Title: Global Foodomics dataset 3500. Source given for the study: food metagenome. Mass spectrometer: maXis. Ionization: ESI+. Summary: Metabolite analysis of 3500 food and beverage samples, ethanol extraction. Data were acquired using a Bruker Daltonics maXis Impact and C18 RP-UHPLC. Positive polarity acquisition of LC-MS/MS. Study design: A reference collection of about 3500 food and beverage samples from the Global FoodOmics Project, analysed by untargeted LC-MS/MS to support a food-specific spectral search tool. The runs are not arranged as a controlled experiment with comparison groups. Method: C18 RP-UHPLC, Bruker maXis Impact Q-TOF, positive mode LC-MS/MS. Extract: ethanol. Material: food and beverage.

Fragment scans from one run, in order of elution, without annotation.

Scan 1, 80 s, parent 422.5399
tall (33-100%): 131.0020 149.0130 167.0215. medium (8-33%): 112.9898 132.0059 230.1024 233.0320 247.9364 351.9567 415.9751.

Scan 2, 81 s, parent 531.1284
tall (33-100%): 145.0619 195.0108 264.0326. medium (8-33%): 146.0645 179.0166 207.0133 265.0296 297.0609. short (0-8%): 76.0407 99.0537 130.0509 196.0145 236.0389 237.0359 339.0646 383.0168.

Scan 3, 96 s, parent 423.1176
tall (33-100%): 203.0228 221.0335 277.0600. medium (8-33%): 185.0134 239.0444 331.0703. short (0-8%): 101.0235 129.0560 131.0034 147.0445 149.0117 156.0189 156.9816 165.0548 167.0231 170.0339 174.9908 177.0444 193.0032 204.0263 205.0268 222.0386 223.0335 231.0155 236.9856 240.0473 244.0486 249.0289 254.9947 267.0364 278.0623 279.0610 295.0678 332.0778 349.0802 383.0430.

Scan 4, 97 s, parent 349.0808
tall (33-100%): 101.0243 123.0443 147.0139 156.0188 161.0282 203.0244 221.0344. medium (8-33%): 100.9682 106.0100 112.0098 115.0157 116.9666 118.9798 121.0196 129.0551 134.9752 136.9891 138.0089 138.0274 146.9746 165.0573 169.0488 170.0346 174.9679 175.0009 175.0462 177.0204 179.0303 185.0129 188.9860 191.0010 193.0031 211.0129 218.9947 239.0465 257.0345.

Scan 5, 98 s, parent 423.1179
tall (33-100%): 203.0229 221.0341 277.0604. medium (8-33%): 185.0131 239.0445 249.0292 331.0703. short (0-8%): 101.0248 107.0488 123.0435 131.0024 147.0129 149.0134 156.9813 160.0585 165.0553 167.0230 174.9910 177.0434 186.0146 193.0022 195.0577 204.0267 211.0105 222.0368 223.0363 231.0219 236.9869 244.0496 254.9949 267.0392 278.0629 279.0638 295.0686 332.0722 349.0824.

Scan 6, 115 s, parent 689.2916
tall (33-100%): 158.0969 231.1133. medium (8-33%): 188.0711 214.0856 232.1156. short (0-8%): 130.0644 144.0806 158.0708 159.1004 168.0809 215.0879 231.0612 497.1310 513.1004 622.0215.

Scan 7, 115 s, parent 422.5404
tall (33-100%): 131.0013 149.0124 165.0551 221.0351 277.0631. medium (8-33%): 98.9756 158.1007 167.0223 203.0259 227.0763 243.0872 249.0708 317.1048 393.9703.

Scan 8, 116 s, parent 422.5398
tall (33-100%): 131.0017 149.0115 167.0230 221.0343. medium (8-33%): 143.0453 165.0562 193.0068 203.0251 239.0475 243.0848 249.0749 274.1169 277.0593 309.1010 393.9707.

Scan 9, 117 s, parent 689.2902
tall (33-100%): 158.0973 231.1134. medium (8-33%): 188.0721 214.0865 232.1171. short (0-8%): 153.0527 159.1002 189.0755 215.0876 231.0125 295.0584 497.1400 515.1384 622.0258.

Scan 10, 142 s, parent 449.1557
tall (33-100%): 165.0556 317.1029. medium (8-33%): 123.0459 166.0589 207.0658. short (0-8%): 147.0455 148.0521 149.0622 153.0546 167.0602 177.0539 179.0695 189.0526 195.0655 208.0679 251.1427 299.0912 318.1058 319.1119.

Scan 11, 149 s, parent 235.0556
tall (33-100%): 119.0499 147.0441. medium (8-33%): 91.0540 124.9933 131.0020 134.9735 143.0017 148.0478 149.0134 161.0137 164.9861 167.0230. short (0-8%): 98.9759 116.9649 119.0013 120.0533 145.0524 147.0186 185.0108 202.1100 231.0199.

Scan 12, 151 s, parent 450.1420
tall (33-100%): 165.0550 317.1028. medium (8-33%): 123.0442 147.0450 166.0589 318.1050. short (0-8%): 124.0466 153.0549 167.0635 177.0569 179.0723 195.0657 207.0657 208.0672 299.0929 319.1074.

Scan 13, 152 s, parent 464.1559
tall (33-100%): 165.0552 317.1022. medium (8-33%): 123.0451 207.0644 318.1045. short (0-8%): 147.0443 149.0582 153.0542 166.0591 177.0568 189.0581 195.0669 262.1300 299.0941 319.1071.

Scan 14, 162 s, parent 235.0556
tall (33-100%): 91.0548 119.0493 147.0445. medium (8-33%): 112.9902 124.9920 131.0024 143.0017 148.0489 149.0127 161.0121 167.0236. short (0-8%): 92.0583 98.9774 100.9927 119.0032 128.0632 129.0689 134.9948 144.0800 150.9695 152.9856 164.9863 172.0762 179.0226 189.0069 207.0209 217.0423.

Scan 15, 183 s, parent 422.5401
tall (33-100%): 131.0024 149.0130 167.0242. medium (8-33%): 81.0724 98.9767 116.9874 123.0445 123.1160 145.0518 148.9879 150.0129 202.1095 204.0487 221.0336 284.6848 285.1751.

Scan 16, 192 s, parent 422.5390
tall (33-100%): 131.0031 149.0123 167.0232. medium (8-33%): 98.9759 136.0751 161.1022 165.0561 165.0894 202.1068 207.1017 221.0346 329.0017 393.9713.

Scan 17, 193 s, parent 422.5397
tall (33-100%): 131.0027 136.0757 149.0109 167.0238. medium (8-33%): 119.0055 121.1016 150.0141 187.1073 193.0831 221.0300 249.1030 277.0598 331.9583 373.9646.

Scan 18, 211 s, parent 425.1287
tall (33-100%): 123.0452 131.0013 149.0123 165.0553 167.0235 317.1047. medium (8-33%): 98.9746 100.9942 112.9914 119.0025 134.9966 137.0598 145.0471 147.0439 153.0562 161.0577 202.1062 203.0217 207.0669 216.1234 223.0460 225.0741 263.0827 273.0720 277.0613 289.9413 303.0514 331.9560 346.1488.

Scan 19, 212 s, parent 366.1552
tall (33-100%): 147.0446. medium (8-33%): 119.0493 148.0477 202.1069. short (0-8%): 91.0536 120.0503 184.1013 203.0255 221.0357 257.0733 277.0614.

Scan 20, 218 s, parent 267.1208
tall (33-100%): 267.1215. medium (8-33%): 131.0020 149.0110 177.0110. short (0-8%): 84.9607 107.0840 143.0848 167.0209 244.9714 257.1062 259.0898 260.0893.

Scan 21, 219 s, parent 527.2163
tall (33-100%): 241.0753 259.0855 301.0965. medium (8-33%): 223.0650 260.0893 283.0861 302.0983 319.1066 527.2174. short (0-8%): 224.0672 239.0943 242.0791 257.1074 261.0899 263.0760 264.0937 277.0966 284.0886 303.0997 320.1113 324.1127 467.1957 468.1997.

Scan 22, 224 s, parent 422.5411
tall (33-100%): 131.0028 149.0122 167.0235 221.0329 223.0921 231.0884 257.0714 275.0801. medium (8-33%): 112.9903 165.0522 203.0202 239.0538 257.1817 276.0850 277.0576 331.1035 393.9684.

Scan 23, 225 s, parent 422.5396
tall (33-100%): 131.0021 149.0135 221.0351. medium (8-33%): 112.9901 123.0453 147.0446 165.0552 167.0230 231.0941 257.0724 273.0781 275.0805 277.0641 309.0982 393.9707.

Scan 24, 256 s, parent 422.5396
tall (33-100%): 131.0021 149.0130 167.0233. medium (8-33%): 98.9761 100.9946 112.9933 221.0302 223.0496 277.0575 307.9932 393.9722. short (0-8%): 203.0286.

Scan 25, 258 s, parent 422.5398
tall (33-100%): 131.0023 149.0131 167.0247. medium (8-33%): 98.9781 100.9915 112.9894 133.0628 185.0343 203.0151 223.0475 277.0626 331.9582 351.9564 393.9632 413.9749 415.9720. short (0-8%): 262.1202 311.9499.

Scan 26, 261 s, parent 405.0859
tall (33-100%): 331.0496 349.0605. medium (8-33%): 107.0494 313.0396 332.0528 350.0665. short (0-8%): 221.0314 243.0153 245.0370.

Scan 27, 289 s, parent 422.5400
tall (33-100%): 131.0022 149.0129 167.0220. medium (8-33%): 98.9747 137.0123 223.0537 377.0159 415.9642. short (0-8%): 221.0336.

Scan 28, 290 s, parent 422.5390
tall (33-100%): 131.0022 149.0131 167.0236. medium (8-33%): 98.9755 112.9905 116.9842 119.0012 150.0186 333.9523 413.9784.

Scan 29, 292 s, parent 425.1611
tall (33-100%): 131.0020 149.0127 167.0231 238.1233 254.1176. medium (8-33%): 98.9764 112.9895 124.0866 134.9967 146.0946 185.0352 202.1095 204.0446 221.0307 224.1111 239.1280 255.1202 297.9882 309.9496 331.9531 377.0212 393.9700.

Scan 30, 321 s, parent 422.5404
tall (33-100%): 131.0024 149.0124 167.0230. medium (8-33%): 112.9912 151.0058 223.0466 331.9555 393.9627.

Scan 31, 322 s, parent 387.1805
tall (33-100%): 229.1089 230.1145 231.1230. medium (8-33%): 125.0596 156.0125 215.0942. short (0-8%): 108.0458 149.0135 202.0972 232.1280 293.0790 311.0829 320.1479.

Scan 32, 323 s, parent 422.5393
tall (33-100%): 131.0026 149.0128. medium (8-33%): 98.9761 100.9897 112.9911 150.0155 167.0231 233.0382 239.0453 275.9833 277.0661 287.9494 393.9719.

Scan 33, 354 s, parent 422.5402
tall (33-100%): 131.0007 149.0124 167.0231. medium (8-33%): 98.9750 100.9913 112.9926 185.0325 223.0507.

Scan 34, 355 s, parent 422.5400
tall (33-100%): 131.0020 149.0119 167.0237. medium (8-33%): 98.9782 223.0488 393.9693 413.9786 415.9716.

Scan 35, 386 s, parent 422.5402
tall (33-100%): 131.0030 149.0126 167.0235. medium (8-33%): 112.9918 119.0034 393.9726 413.9776.

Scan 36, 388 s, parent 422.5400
tall (33-100%): 131.0020 149.0134. medium (8-33%): 112.9915 167.0243 393.9718 415.9752.

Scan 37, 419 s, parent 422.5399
tall (33-100%): 131.0016 149.0126 167.0232. medium (8-33%): 98.9768 185.0296 223.0458.

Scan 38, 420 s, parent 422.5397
tall (33-100%): 131.0021 149.0139 167.0229. medium (8-33%): 112.9918 223.0446 413.9846.

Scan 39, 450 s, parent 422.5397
tall (33-100%): 131.0023 149.0126 167.0239. medium (8-33%): 393.9530.

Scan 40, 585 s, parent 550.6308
tall (33-100%): 550.6286. short (0-8%): 203.0482 494.0041.
